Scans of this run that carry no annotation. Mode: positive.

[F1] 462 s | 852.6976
[105.0710, 464], [119.0897, 446], [225.1316, 428], [226.1501, 446], [249.1506, 446], [291.2713, 500], [313.1933, 553], [319.1825, 464], [338.1069, 428], [365.1315, 517],
[366.1346, 731], [375.1408, 446], [406.3255, 428], [441.2200, 606], [509.3432, 927], [510.3519, 999], [535.3600, 678], [808.0018, 464], [848.6581, 535], [849.5637, 553],
[849.6511, 535], [850.0500, 624]

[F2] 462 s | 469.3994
[111.0806, 200], [111.1170, 347], [121.1064, 200], [133.0851, 608], [157.0838, 382], [177.1143, 269], [187.1040, 200], [191.1750, 208], [213.1128, 252], [214.1151, 321],
[239.1491, 825], [251.2010, 217], [313.2567, 234], [317.3309, 217], [343.3195, 434], [404.4120, 208], [413.3616, 208], [449.3805, 999], [450.3869, 591], [451.3915, 243],
[452.3633, 269], [467.3104, 208]

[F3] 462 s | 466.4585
[112.0833, 28], [112.1233, 23], [133.0857, 184], [134.0865, 24], [142.1720, 31], [151.0965, 28], [177.1119, 72], [191.1037, 24], [221.1390, 24], [239.1481, 300],
[240.1525, 43], [240.2247, 24], [275.1680, 25], [299.2912, 104], [343.3139, 69], [387.3270, 32], [422.3604, 24], [448.3717, 28], [449.3826, 999], [450.3870, 292],
[451.3896, 55], [452.3786, 34]

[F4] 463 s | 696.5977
[95.0787, 56], [96.0861, 56], [121.1031, 61], [133.0831, 97], [135.1116, 61], [144.0940, 61], [165.1595, 64], [175.0964, 58], [270.7170, 58], [309.2793, 999],
[310.2788, 270], [311.2973, 170], [313.2216, 64], [337.1019, 81], [354.3151, 66], [525.8824, 58], [560.8900, 61], [651.3885, 64], [663.4403, 66], [679.5012, 198],
[680.5081, 125], [681.5004, 64]

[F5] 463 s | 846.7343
[107.0841, 343], [115.1149, 328], [163.1114, 328], [173.1551, 999], [204.1555, 373], [231.1947, 582], [289.2335, 612], [290.2340, 507], [348.2779, 388], [375.1949, 328],
[392.3126, 358], [406.3177, 328], [455.3664, 388], [505.3435, 447], [506.3961, 358], [507.3345, 343], [509.3693, 343], [572.3055, 328], [635.4664, 343], [829.6256, 447],
[830.6295, 716], [845.2328, 343]

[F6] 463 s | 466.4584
[109.1017, 25], [113.1355, 27], [125.1307, 29], [133.0860, 225], [135.0492, 25], [141.1615, 33], [151.0974, 40], [177.1136, 91], [178.1193, 29], [211.2400, 35],
[221.1330, 35], [239.0429, 26], [239.1494, 389], [299.2951, 116], [343.3174, 48], [383.3170, 26], [405.3574, 76], [421.3560, 37], [423.3214, 36], [449.3834, 999],
[450.3871, 362], [451.3910, 49]

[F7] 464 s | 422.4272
[89.0595, 30], [113.1313, 26], [117.0718, 23], [117.1041, 24], [133.0857, 142], [151.0965, 23], [177.1086, 93], [195.1219, 350], [196.1286, 63], [197.1288, 23],
[201.1778, 24], [211.2432, 39], [261.2592, 33], [279.2466, 23], [283.2011, 23], [297.2678, 25], [299.2912, 45], [343.3214, 51], [361.3297, 29], [405.3571, 999],
[406.3588, 290], [407.3631, 45]

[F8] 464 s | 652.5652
[93.0697, 63], [123.0797, 59], [133.0842, 49], [221.1312, 51], [264.2395, 53], [271.7683, 49], [291.2003, 57], [297.2506, 49], [308.1575, 53], [309.2777, 898],
[309.3314, 59], [310.2828, 199], [310.3184, 49], [311.2818, 68], [337.1059, 999], [338.1075, 303], [339.1107, 72], [353.3014, 49], [441.3535, 142], [635.4716, 364],
[636.4849, 176], [650.4388, 63]

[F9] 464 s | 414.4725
[95.0850, 146], [107.0697, 146], [109.0994, 159], [143.0813, 152], [159.1189, 152], [161.1443, 212], [202.1349, 152], [213.1330, 159], [215.1290, 146], [256.2115, 146],
[277.2168, 146], [295.1939, 146], [327.3010, 152], [379.4099, 212], [393.3492, 152], [395.2483, 152], [396.4184, 999], [397.4274, 344], [398.4301, 152], [399.3275, 232],
[411.3587, 165], [412.3677, 357]

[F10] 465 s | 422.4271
[97.1034, 28], [107.0720, 26], [108.0884, 31], [127.9947, 26], [133.0850, 251], [141.1587, 28], [151.0939, 39], [151.1134, 27], [155.1782, 26], [157.1012, 46],
[171.1383, 39], [177.1087, 146], [195.1228, 457], [196.1248, 72], [211.2423, 43], [228.0649, 31], [299.2908, 102], [317.3003, 39], [405.2963, 27], [405.3568, 999],
[406.3619, 329], [407.3626, 49]

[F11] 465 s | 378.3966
[107.0734, 39], [113.1298, 70], [125.1315, 31], [133.0856, 242], [141.1661, 92], [149.0600, 31], [151.0965, 999], [152.0981, 65], [169.1128, 35], [199.0240, 47],
[211.2401, 63], [212.2369, 31], [213.2519, 42], [245.1434, 34], [299.2959, 100], [337.1040, 50], [337.1874, 50], [339.1852, 54], [341.3057, 32], [361.3316, 707],
[362.3337, 182], [363.3429, 74]

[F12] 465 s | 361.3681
[105.0331, 299], [106.0372, 29], [107.0388, 56], [112.9438, 34], [113.1341, 30], [116.8438, 33], [121.1009, 37], [127.1480, 34], [133.0840, 140], [135.1197, 31],
[151.0968, 199], [163.0403, 34], [163.0752, 999], [164.0779, 124], [221.1134, 34], [225.2093, 36], [243.1067, 30], [255.2670, 33], [267.2798, 30], [339.2169, 44],
[341.2980, 30], [343.2313, 31]

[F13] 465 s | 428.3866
[109.1079, 274], [117.0675, 238], [125.1271, 238], [132.1009, 274], [137.1274, 250], [161.1291, 238], [163.1469, 488], [171.0993, 262], [175.0753, 262], [207.1436, 262],
[217.1224, 297], [241.1594, 297], [253.2158, 250], [254.1880, 262], [255.2193, 262], [281.2302, 250], [341.2560, 250], [393.3348, 547], [411.3561, 999], [413.3416, 262],
[426.3352, 357], [426.4590, 404]

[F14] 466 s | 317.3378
[105.0321, 257], [106.0372, 207], [107.0717, 70], [113.1319, 63], [147.0181, 67], [149.0583, 999], [150.0593, 134], [155.1831, 80], [161.1391, 74], [250.0301, 70],
[315.2743, 74]

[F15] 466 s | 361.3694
[97.1002, 21], [105.0331, 330], [107.0429, 22], [133.0878, 38], [142.1837, 24], [150.0812, 21], [151.0938, 33], [163.0250, 21], [163.0750, 999], [164.0794, 117],
[165.0776, 32], [206.1260, 24], [243.0950, 37], [321.2130, 28], [359.2510, 21]

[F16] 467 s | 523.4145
[87.9793, 182], [107.0863, 223], [133.0945, 141], [135.1173, 153], [167.1071, 212], [172.1072, 176], [211.0948, 317], [240.1568, 147], [246.1459, 153], [267.1302, 153],
[302.1830, 141], [309.2792, 735], [310.2816, 646], [313.2777, 264], [379.2534, 141], [485.3748, 141], [489.3582, 194], [504.4007, 200], [520.3729, 194], [520.4684, 405],
[521.3439, 999], [521.4701, 323]

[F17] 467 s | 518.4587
[119.0832, 68], [123.1201, 68], [124.1193, 82], [158.8756, 71], [166.0908, 74], [171.1034, 96], [189.1059, 74], [226.9851, 68], [227.1292, 490], [228.1343, 96],
[243.1210, 145], [245.1377, 676], [246.1407, 90], [272.2578, 82], [309.2796, 564], [313.2715, 999], [314.2808, 244], [481.3544, 118], [483.3663, 583], [484.3690, 131],
[503.3878, 161], [515.3784, 107]

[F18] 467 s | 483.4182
[90.0654, 112], [106.1069, 125], [141.1134, 161], [177.1159, 116], [179.1077, 165], [181.0903, 107], [195.1218, 187], [196.1779, 107], [199.1494, 129], [209.0567, 125],
[215.1200, 107], [224.2167, 112], [227.1265, 285], [239.2353, 165], [247.2086, 107], [259.1732, 107], [291.1662, 116], [339.2247, 152], [426.3456, 116], [445.3268, 112],
[467.3439, 120], [481.3570, 999]

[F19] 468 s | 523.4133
[121.1021, 57], [172.1959, 55], [175.1069, 87], [209.0510, 59], [212.0949, 62], [253.0765, 75], [309.2794, 165], [309.3207, 57], [310.2810, 89], [315.2831, 78],
[333.2085, 59], [479.3883, 162], [480.3915, 57], [485.3386, 64], [500.3513, 62], [503.3850, 82], [504.4002, 78], [507.3661, 73], [509.4084, 57], [520.4606, 87],
[520.8534, 57], [521.3446, 999]

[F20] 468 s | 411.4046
[104.9936, 519], [105.0697, 711], [107.0470, 423], [133.1037, 672], [142.0795, 442], [160.1161, 442], [165.1594, 403], [180.2030, 403], [197.1538, 403], [239.1319, 403],
[243.2108, 423], [253.1936, 403], [270.1708, 403], [279.2696, 403], [288.1916, 461], [295.1869, 442], [356.2113, 423], [393.3505, 711], [394.3196, 423], [395.3663, 999],
[396.4209, 634], [409.3034, 461]

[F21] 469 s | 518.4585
[97.1020, 27], [123.0824, 53], [125.0946, 32], [127.1023, 26], [135.0826, 30], [171.1028, 113], [189.1133, 24], [227.1275, 511], [228.1304, 99], [243.1223, 137],
[245.1378, 999], [246.1423, 121], [247.1408, 40], [313.2733, 819], [314.2768, 152], [331.2851, 27], [481.3503, 55], [482.3509, 24], [483.3665, 467], [484.3702, 142],
[485.3733, 33], [515.3660, 32]

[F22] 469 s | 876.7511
[97.0649, 328], [107.0889, 342], [118.0937, 315], [133.0834, 999], [221.1360, 547], [269.2923, 356], [271.0997, 356], [305.1801, 451], [354.2063, 315], [362.1877, 342],
[415.2232, 328], [557.2930, 328], [558.3091, 315], [573.3458, 342], [630.5234, 328], [771.5810, 383], [815.5069, 315], [857.5709, 493], [859.6379, 930], [860.6428, 944],
[861.6358, 657], [873.5656, 424]

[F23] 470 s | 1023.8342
[104.9548, 54], [154.8315, 54], [165.0955, 54], [171.0980, 54], [210.0813, 51], [211.0885, 131], [212.0842, 62], [227.1229, 96], [245.1370, 81], [259.1636, 54],
[313.2730, 75], [448.3528, 54], [502.3911, 51], [519.3795, 58], [521.3436, 690], [522.3478, 244], [523.3583, 999], [524.3647, 343], [525.3671, 118], [529.2816, 71],
[1010.6923, 56], [1021.5823, 69]

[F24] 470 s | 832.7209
[108.0863, 118], [117.0927, 330], [119.0854, 128], [131.9295, 128], [133.0863, 221], [163.1088, 123], [175.0998, 123], [177.1113, 212], [265.1716, 123], [313.3131, 344],
[337.1019, 226], [353.2170, 143], [357.3369, 162], [441.2827, 133], [486.3078, 123], [521.3459, 708], [523.3091, 123], [523.3623, 418], [554.2900, 123], [815.6100, 999],
[816.6109, 793], [817.6116, 133]

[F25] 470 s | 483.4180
[107.0864, 154], [125.1048, 197], [128.0013, 148], [141.1123, 308], [152.0877, 160], [169.1024, 179], [171.1010, 999], [172.1077, 154], [189.1091, 672], [195.1793, 166],
[199.1101, 166], [205.0114, 154], [227.1269, 586], [228.0708, 148], [232.1304, 179], [239.2364, 789], [240.2441, 216], [258.3161, 148], [272.9329, 154], [436.3671, 210],
[465.3655, 148], [481.3610, 925]

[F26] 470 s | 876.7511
[117.0893, 250], [151.1500, 250], [171.1044, 284], [181.1036, 273], [209.1170, 318], [239.0888, 284], [260.2370, 250], [313.3036, 409], [357.2289, 261], [357.3288, 329],
[366.1301, 238], [421.2780, 250], [455.3477, 250], [463.2265, 261], [519.3820, 273], [523.3581, 999], [524.3605, 341], [529.3486, 273], [779.5333, 318], [859.6492, 602],
[860.6446, 318], [873.5799, 261]

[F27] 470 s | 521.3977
[95.0888, 40], [125.0969, 159], [171.1052, 57], [179.1396, 40], [190.1181, 60], [209.0452, 40], [227.1278, 950], [228.1302, 378], [245.1374, 495], [246.1411, 220],
[257.2493, 57], [279.3260, 40], [309.2796, 60], [313.2737, 439], [314.2792, 134], [315.2797, 79], [483.3668, 999], [484.3695, 846], [485.3737, 173], [486.3849, 48],
[519.3629, 46], [519.4043, 72]

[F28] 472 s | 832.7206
[95.0898, 330], [117.0935, 400], [133.0826, 520], [177.1120, 230], [221.1367, 240], [227.1226, 350], [245.1347, 549], [313.3112, 260], [319.2284, 320], [330.0905, 250],
[337.1030, 330], [409.2321, 260], [483.3665, 370], [491.3056, 310], [523.3596, 999], [524.3716, 260], [815.6124, 889], [816.6076, 350], [817.6078, 330], [829.5495, 310],
[831.0067, 260], [831.0526, 240]

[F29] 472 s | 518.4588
[97.1030, 53], [125.0951, 94], [133.0875, 28], [189.1099, 76], [210.1158, 30], [227.1264, 466], [228.1314, 98], [239.1316, 29], [245.1374, 310], [246.1431, 49],
[259.1506, 32], [265.0250, 29], [309.2743, 50], [313.2717, 310], [314.2800, 77], [458.2541, 29], [482.3517, 45], [483.3670, 999], [484.3736, 265], [485.3772, 62],
[515.3828, 54], [516.2642, 35]

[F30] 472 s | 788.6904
[117.0906, 116], [133.0847, 187], [177.1128, 207], [184.0750, 82], [205.1412, 82], [221.1378, 294], [265.1620, 119], [309.1906, 108], [313.3076, 232], [314.3074, 88],
[338.1137, 93], [353.2180, 124], [357.3380, 133], [365.1386, 156], [401.3586, 85], [441.3324, 102], [463.4102, 96], [547.3282, 102], [771.5807, 999], [772.5805, 382],
[773.5929, 119], [786.5545, 113]

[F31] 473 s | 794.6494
[95.0480, 371], [170.0914, 371], [195.1236, 467], [199.0987, 371], [255.0538, 403], [270.2490, 403], [365.1299, 693], [366.1345, 467], [373.2712, 467], [449.3262, 371],
[450.3258, 451], [463.2647, 387], [464.2666, 548], [479.3432, 387], [523.3678, 354], [526.2988, 532], [774.6357, 451], [790.6072, 983], [791.4979, 403], [791.5519, 435],
[791.6207, 999], [792.6082, 419]

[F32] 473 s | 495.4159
[93.0676, 510], [136.1140, 510], [144.1105, 468], [181.1275, 531], [183.0970, 489], [189.1596, 489], [195.0986, 872], [215.1781, 468], [239.1470, 829], [246.0810, 468],
[261.1775, 468], [277.2229, 468], [299.2589, 489], [306.1498, 553], [332.2253, 489], [379.2670, 574], [381.2775, 999], [405.2597, 489], [457.3582, 574], [474.2938, 574],
[477.3733, 595], [493.3468, 850]

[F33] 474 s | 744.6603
[117.0913, 45], [133.0869, 309], [161.1177, 50], [177.1111, 215], [219.1220, 71], [221.1386, 149], [265.1641, 132], [269.2790, 52], [309.1920, 99], [313.3099, 148],
[337.1040, 57], [353.2147, 53], [357.3370, 182], [358.3344, 53], [397.2474, 77], [401.3619, 86], [441.2662, 56], [503.3025, 72], [683.5447, 68], [727.5560, 999],
[728.5592, 371], [729.5630, 144]

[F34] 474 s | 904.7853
[115.1125, 198], [172.1124, 113], [173.1536, 999], [174.1649, 155], [197.0923, 105], [200.8928, 89], [231.1940, 447], [232.1997, 132], [234.1736, 148], [287.1191, 93],
[289.2345, 210], [294.2310, 89], [347.2791, 253], [449.3268, 245], [463.3677, 159], [512.3191, 93], [561.3606, 179], [887.6693, 268], [888.6677, 148], [889.6486, 97],
[902.5732, 93], [902.6625, 124]

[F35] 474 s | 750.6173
[115.1161, 133], [119.0864, 128], [175.1384, 118], [177.1086, 109], [227.1199, 118], [231.1922, 180], [233.1706, 170], [259.1572, 123], [276.2342, 114], [280.1374, 123],
[301.1711, 109], [337.1006, 237], [472.8663, 109], [473.3593, 118], [594.1040, 118], [615.4764, 152], [712.9691, 123], [729.5659, 279], [746.5870, 999], [747.5838, 355],
[748.4267, 142], [748.4700, 175]

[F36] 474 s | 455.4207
[115.1104, 217], [139.0409, 207], [145.1245, 245], [151.0968, 330], [159.1162, 217], [173.1521, 820], [175.1121, 207], [199.1325, 330], [204.1894, 207], [215.1287, 207],
[221.2285, 245], [231.0819, 245], [231.1983, 226], [233.1737, 377], [234.1828, 207], [249.1443, 245], [339.2166, 245], [348.2777, 292], [358.2518, 236], [361.3302, 999],
[362.3313, 283], [439.3601, 236]

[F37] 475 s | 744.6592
[105.0699, 152], [133.0855, 418], [161.1177, 237], [173.1549, 305], [221.1412, 282], [265.1656, 203], [265.9647, 141], [289.2388, 141], [310.1989, 141], [313.3058, 226],
[337.1056, 169], [357.3311, 361], [371.2365, 158], [503.2915, 158], [504.3058, 203], [639.5021, 203], [684.5330, 158], [727.5527, 999], [728.5608, 514], [729.5592, 169],
[741.6232, 192], [742.6438, 186]

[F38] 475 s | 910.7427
[105.0689, 253], [109.0953, 291], [153.0971, 291], [163.1087, 291], [173.1495, 266], [272.1745, 367], [279.2230, 266], [291.1525, 291], [309.2611, 329], [396.2564, 266],
[463.3719, 266], [481.3656, 266], [507.2641, 291], [751.4780, 291], [786.4879, 278], [820.8245, 266], [903.5292, 316], [906.7035, 999], [907.6989, 582], [908.5690, 493],
[908.6403, 266], [909.1500, 303]

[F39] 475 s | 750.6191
[173.1544, 522], [210.1390, 522], [234.1767, 500], [239.1471, 658], [269.7131, 590], [270.2230, 567], [271.0931, 545], [291.2099, 522], [298.7381, 545], [337.1094, 522],
[365.1947, 522], [375.2524, 522], [380.1832, 613], [381.1065, 545], [384.2492, 567], [405.1880, 545], [721.3340, 567], [743.5521, 545], [746.5776, 885], [747.5197, 727],
[747.5897, 681], [748.6652, 999]

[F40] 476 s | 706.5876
[105.0363, 54], [226.1650, 48], [240.8351, 50], [241.2199, 58], [242.1916, 50], [247.1678, 48], [263.0802, 52], [263.1285, 64], [271.1292, 46], [338.1043, 46],
[343.1463, 58], [349.2556, 50], [365.1354, 999], [366.1420, 212], [377.3043, 46], [377.3391, 46], [405.2320, 46], [413.2201, 60], [688.5110, 48], [703.5663, 179],
[704.5685, 75], [705.0857, 48]

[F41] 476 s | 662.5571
[117.0889, 392], [145.1239, 323], [176.9931, 313], [187.9393, 235], [197.1147, 255], [239.1625, 284], [289.1069, 235], [310.2129, 225], [313.3011, 225], [337.1076, 225],
[353.2266, 225], [397.3298, 245], [407.3040, 225], [418.2512, 235], [454.3681, 225], [493.3177, 225], [641.5035, 392], [642.5219, 235], [658.5355, 284], [659.2061, 274],
[659.4718, 382], [659.5378, 999]

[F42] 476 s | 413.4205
[119.0828, 97], [121.1007, 144], [125.1359, 97], [131.0858, 106], [133.0977, 129], [143.0851, 91], [145.0989, 112], [159.1175, 253], [161.1315, 109], [163.1494, 167],
[177.1262, 153], [201.1680, 97], [227.1766, 138], [233.2231, 120], [255.2151, 94], [273.2279, 106], [283.2376, 97], [312.2650, 126], [395.3651, 682], [396.3706, 188],
[411.3154, 112], [411.3637, 999]

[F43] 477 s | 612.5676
[133.0864, 135], [177.1129, 76], [178.1139, 25], [221.1378, 68], [225.2536, 24], [265.1663, 25], [309.1885, 47], [313.3083, 99], [314.3150, 52], [327.2043, 38],
[353.2144, 38], [357.3359, 106], [358.3415, 29], [371.2276, 122], [372.2291, 41], [551.4493, 25], [595.4779, 999], [596.4798, 361], [597.4798, 55], [598.4842, 21]

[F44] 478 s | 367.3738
[105.0691, 158], [107.0844, 56], [111.1153, 33], [117.0705, 98], [125.1338, 36], [133.1015, 78], [143.0847, 69], [145.0997, 203], [147.1150, 39], [157.0978, 55],
[159.1160, 183], [173.1280, 42], [185.1314, 36], [213.1615, 51], [215.1813, 37], [219.2095, 63], [229.1936, 40], [233.2237, 34], [241.1950, 80], [247.2407, 49],
[255.2103, 73], [365.1357, 999]

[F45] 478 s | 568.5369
[133.0863, 116], [177.1122, 108], [221.1389, 51], [265.1620, 26], [269.2870, 27], [309.1931, 25], [313.3103, 101], [327.2014, 185], [357.3360, 80], [463.3986, 24],
[464.3963, 20], [507.4234, 21], [551.4513, 999], [552.4545, 302], [553.4559, 53]

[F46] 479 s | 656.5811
[109.0643, 215], [161.1165, 207], [167.1123, 207], [177.1083, 336], [201.1128, 276], [249.1852, 207], [317.1858, 198], [337.0974, 250], [347.2249, 301], [348.2333, 319],
[353.2268, 276], [357.3397, 198], [365.2349, 319], [369.1611, 224], [383.2529, 233], [415.2439, 284], [424.2176, 207], [453.3813, 207], [597.4725, 215], [639.5078, 999],
[640.5056, 732], [654.4540, 336]

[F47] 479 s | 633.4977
[141.1071, 605], [141.9705, 552], [154.0557, 552], [159.1177, 552], [161.0912, 579], [165.0930, 657], [169.1283, 657], [195.1377, 605], [228.1293, 631], [281.2135, 579],
[283.2712, 552], [298.7057, 657], [321.1714, 894], [347.2174, 999], [417.3329, 579], [425.3404, 605], [588.8865, 605], [590.3929, 579], [597.4919, 579], [630.1793, 605],
[630.5458, 947], [631.4684, 605]

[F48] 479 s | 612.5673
[117.0905, 74], [131.0698, 31], [133.0859, 106], [134.0896, 31], [177.1140, 144], [221.1400, 108], [222.1417, 30], [265.1643, 64], [309.1918, 33], [313.3065, 115],
[314.3110, 33], [327.2009, 49], [357.3363, 138], [358.3390, 30], [371.2273, 270], [401.3603, 35], [507.4245, 36], [508.4267, 31], [594.4477, 31], [595.4766, 999],
[596.4822, 258], [597.4834, 76]

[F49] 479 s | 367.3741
[95.0848, 62], [107.0818, 84], [123.1168, 38], [133.1009, 93], [134.1079, 42], [145.1020, 102], [146.1043, 48], [147.1160, 47], [157.1027, 48], [159.1155, 87],
[173.1312, 39], [201.1621, 64], [203.1734, 53], [213.1687, 48], [228.1938, 39], [241.1954, 49], [243.1007, 57], [247.2473, 65], [255.2058, 63], [257.2238, 43],
[259.2382, 37], [365.1355, 999]

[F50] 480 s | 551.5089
[113.1270, 64], [117.0888, 82], [121.0986, 93], [131.0857, 74], [133.0844, 999], [135.1021, 66], [155.1752, 93], [169.1902, 90], [177.1119, 620], [221.1374, 167],
[225.2565, 254], [239.1471, 95], [265.1649, 98], [269.2819, 138], [283.1713, 119], [309.1817, 90], [313.3102, 565], [314.3167, 90], [327.2015, 692], [357.3355, 172],
[507.4250, 87], [536.9924, 98]

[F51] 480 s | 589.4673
[123.0427, 692], [161.1314, 512], [197.0615, 564], [199.1332, 615], [209.1485, 666], [214.0945, 487], [217.1397, 820], [250.1557, 512], [261.1036, 538], [262.2486, 589],
[273.1823, 487], [274.1066, 512], [277.1733, 999], [291.1794, 589], [306.0559, 564], [393.3485, 512], [421.3634, 512], [437.3232, 641], [493.4077, 512], [575.3959, 564],
[586.4565, 512], [587.4474, 564]

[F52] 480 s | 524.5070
[133.0858, 79], [177.1117, 94], [221.1389, 34], [283.1755, 167], [313.3097, 86], [357.3350, 44], [507.4256, 999], [508.4286, 288], [509.4320, 49]

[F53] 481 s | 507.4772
[127.1524, 142], [133.0853, 999], [134.0877, 158], [155.1797, 121], [177.1117, 432], [195.1201, 149], [221.1354, 151], [222.1402, 89], [225.2587, 96], [239.1489, 219],
[240.1505, 112], [265.1642, 194], [269.2802, 208], [283.1743, 887], [284.1780, 121], [313.3107, 375], [314.3118, 112], [357.3362, 123], [419.3717, 123], [427.3388, 692],
[428.3415, 357], [463.3938, 151]

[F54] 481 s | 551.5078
[132.8422, 279], [133.0864, 999], [141.0290, 240], [148.9918, 231], [155.1793, 231], [166.0856, 279], [177.1134, 548], [183.0836, 231], [184.0022, 231], [189.1623, 231],
[195.1375, 250], [269.2782, 250], [283.1696, 336], [297.1576, 240], [313.3119, 548], [327.1975, 404], [353.2094, 279], [357.3466, 288], [507.4285, 923], [508.4273, 548],
[548.3996, 404], [549.3954, 413]

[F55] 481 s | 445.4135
[79.9398, 376], [91.0588, 507], [108.0863, 347], [121.1052, 464], [131.0873, 608], [149.0938, 362], [157.1035, 405], [185.1370, 333], [209.1313, 391], [215.1355, 464],
[238.9165, 347], [251.1820, 347], [273.1824, 449], [287.1996, 507], [313.2952, 550], [329.2639, 333], [391.3299, 464], [409.3490, 782], [413.3387, 478], [427.3543, 999],
[428.3618, 913], [443.3379, 362]

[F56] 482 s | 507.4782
[109.1028, 169], [133.0845, 999], [134.0872, 155], [141.1562, 107], [151.1109, 111], [155.1781, 151], [169.1946, 155], [177.1118, 781], [195.1227, 164], [221.1376, 200],
[239.1495, 240], [269.0346, 115], [269.2835, 164], [283.1760, 955], [284.1777, 315], [313.3097, 408], [357.3304, 293], [427.3370, 581], [428.3413, 297], [463.4016, 852],
[504.3127, 115], [505.3515, 218]

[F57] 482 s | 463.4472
[127.1472, 111], [133.0858, 990], [134.0892, 79], [135.1010, 74], [141.1625, 151], [151.0952, 94], [155.1804, 83], [169.1936, 102], [177.1103, 257], [195.1230, 225],
[196.1193, 54], [221.1385, 120], [225.2565, 111], [239.1484, 999], [240.1527, 203], [269.2884, 102], [270.2861, 55], [313.3075, 249], [357.3397, 68], [419.3736, 148],
[420.3969, 66], [461.8281, 54]

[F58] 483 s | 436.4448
[133.0857, 109], [177.1124, 49], [195.1225, 308], [196.1263, 21], [313.3089, 40], [419.3731, 999], [420.3763, 226], [421.3807, 42]

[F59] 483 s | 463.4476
[133.0855, 999], [141.1623, 139], [151.0952, 299], [167.1173, 79], [169.1925, 123], [177.1125, 532], [178.1164, 91], [195.1218, 198], [227.2397, 82], [231.0834, 79],
[239.0487, 95], [239.1497, 829], [240.1534, 110], [241.1599, 129], [269.2839, 202], [313.3084, 280], [357.3341, 101], [419.3704, 246], [420.3745, 126], [420.4213, 85],
[444.3662, 142], [461.3350, 82]

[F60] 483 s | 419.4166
[89.0624, 53], [97.1026, 45], [107.0725, 69], [111.1202, 53], [133.0850, 658], [134.0900, 63], [135.1009, 52], [139.1487, 40], [141.1643, 46], [151.0963, 139],
[155.1814, 51], [169.1946, 48], [177.1104, 263], [178.1183, 49], [195.1237, 999], [196.1249, 102], [225.2589, 70], [313.3097, 145], [314.3122, 60], [357.3328, 40],
[358.3452, 39], [375.3487, 62]

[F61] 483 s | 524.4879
[89.0606, 65], [97.1021, 62], [114.0983, 74], [123.0428, 68], [133.0853, 270], [166.1651, 68], [177.1111, 278], [211.1369, 65], [215.1111, 62], [239.1533, 68],
[250.9741, 71], [254.2163, 79], [269.1487, 68], [283.1737, 136], [313.3093, 153], [371.2611, 65], [489.1926, 68], [507.4243, 999], [508.3732, 65], [508.4288, 321],
[510.6192, 68], [521.3737, 91]

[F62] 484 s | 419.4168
[107.0695, 58], [113.1342, 76], [127.1473, 40], [130.0566, 33], [133.0855, 886], [134.0890, 78], [139.1464, 38], [151.0961, 184], [155.1791, 46], [169.1919, 67],
[175.0147, 42], [177.1115, 389], [178.1129, 50], [195.1224, 999], [196.1264, 173], [197.1321, 34], [225.2592, 46], [269.2840, 81], [313.3074, 80], [314.3148, 44],
[375.3480, 49], [417.3408, 33]

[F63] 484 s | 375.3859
[89.0594, 73], [107.0682, 58], [108.0780, 43], [113.1340, 33], [125.1304, 45], [127.1495, 74], [128.1498, 33], [133.0854, 277], [134.0884, 68], [149.0599, 43],
[151.0964, 999], [152.0979, 109], [153.1611, 36], [155.1781, 109], [158.1121, 40], [169.1947, 51], [183.2128, 35], [204.0388, 33], [216.1565, 40], [225.2575, 33],
[269.2808, 59], [313.3099, 45]

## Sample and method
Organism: Homo sapiens
Mass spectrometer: maXis
Preparation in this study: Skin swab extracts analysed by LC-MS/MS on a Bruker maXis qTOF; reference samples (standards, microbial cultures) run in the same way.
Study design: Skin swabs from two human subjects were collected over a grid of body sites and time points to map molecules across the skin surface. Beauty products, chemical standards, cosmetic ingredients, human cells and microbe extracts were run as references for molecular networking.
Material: skin swab
Dataset: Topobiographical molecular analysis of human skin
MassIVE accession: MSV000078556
